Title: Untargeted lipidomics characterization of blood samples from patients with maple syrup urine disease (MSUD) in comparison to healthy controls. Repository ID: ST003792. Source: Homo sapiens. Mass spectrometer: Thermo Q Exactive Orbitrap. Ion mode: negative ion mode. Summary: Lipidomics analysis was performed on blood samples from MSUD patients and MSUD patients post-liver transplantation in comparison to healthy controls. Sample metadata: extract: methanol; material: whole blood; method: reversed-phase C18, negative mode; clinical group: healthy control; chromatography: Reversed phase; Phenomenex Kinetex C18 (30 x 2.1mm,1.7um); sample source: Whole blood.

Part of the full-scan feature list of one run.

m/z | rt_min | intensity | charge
720.809 | 0.31 | 1.6e5 | -
158.969 | 0.31 | 1.5e5 | -
608.836 | 0.31 | 1.4e5 | -
780.934 | 0.31 | 1.3e5 | -
278.929 | 0.31 | 1.3e5 | -
436.907 | 0.31 | 1.1e5 | -
391.213 | 0.31 | 1.0e5 | -
338.929 | 0.31 | 1.0e5 | -
181.009 | 0.31 | 9.8e4 | -
224.978 | 0.31 | 8.5e4 | -
243.075 | 0.33 | 2.0e5 | -
127.000 | 0.33 | 1.6e5 | -
322.956 | 0.33 | 1.6e5 | -
518.910 | 0.33 | 1.5e5 | -
213.085 | 0.33 | 1.5e5 | -
393.229 | 0.33 | 1.5e5 | -
325.202 | 0.33 | 7.9e4 | -
329.234 | 0.35 | 1.4e5 | -
349.202 | 0.35 | 9.7e4 | -
449.218 | 0.35 | 9.6e4 | -
938.501 | 0.35 | 8.7e4 | -
136.039 | 0.36 | 1.1e5 | -
666.327 | 0.36 | 9.3e4 | -
477.271 | 0.36 | 9.0e4 | -
662.235 | 0.36 | 6.3e4 | -
407.208 | 0.36 | 4.1e4 | -
562.279 | 0.37 | 8.8e4 | -
244.908 | 0.37 | 7.9e4 | -
246.905 | 0.37 | 7.8e4 | -
329.115 | 0.37 | 4.6e4 | -
546.305 | 0.37 | 4.2e4 | -
197.118 | 0.37 | 4.0e4 | -
187.133 | 0.37 | 3.5e4 | -
131.081 | 0.38 | 1.9e5 | -
443.229 | 0.38 | 1.1e5 | -
171.067 | 0.38 | 5.4e4 | -
265.145 | 0.38 | 5.1e4 | -
384.960 | 0.38 | 3.8e4 | -
275.151 | 0.38 | 2.7e4 | -
168.113 | 0.38 | 2.5e4 | -
